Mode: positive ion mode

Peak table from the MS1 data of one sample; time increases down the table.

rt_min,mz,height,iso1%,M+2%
10.86,139.964,7.8e0,-,-
10.87,140.996,2.0e1,-,-
10.87,110.522,7.1e0,-,-
10.87,354.295,5.1e0,-,-
10.87,158.007,1.7e1,-,-
10.87,102.031,7.1e0,-,-
10.88,182.988,2.7e1,-,-
10.89,139.989,3.5e1,-,-
10.89,130.012,1.0e1,-,-
10.91,366.382,9.1e0,-,-
10.91,125.967,5.5e0,-,-
10.93,139.997,2.2e1,-,-
10.93,137.969,7.1e0,-,-
10.93,159.978,1.0e1,-,-
10.93,101.071,9.1e0,-,-
10.94,101.510,9.1e0,-,-
10.94,391.297,9.1e0,-,-
10.95,333.135,8.1e0,-,-
10.95,114.079,7.1e0,-,-
10.96,145.961,1.2e1,-,-
10.96,100.957,5.1e0,-,-
10.97,143.964,3.4e1,-,-
10.97,111.523,2.3e1,-,-
10.97,113.017,1.6e1,-,-
10.98,113.522,5.1e0,-,-
10.98,124.963,5.1e0,-,-
10.99,128.958,2.7e1,-,-
11.01,100.015,1.1e1,-,-
11.03,111.977,1.6e1,-,-
11.03,141.004,1.4e1,-,-
11.03,144.990,7.7e0,-,-
11.03,127.974,5.1e0,-,-
11.04,278.224,4.3e1,-,-
11.04,184.987,2.5e1,-,-
11.04,558.169,1.2e1,-,-
11.04,182.979,3.3e1,-,-
11.04,100.010,8.1e0,-,-
11.05,527.233,1.7e1,-,-
11.05,243.887,9.1e0,-,-
11.05,110.523,8.1e0,-,-
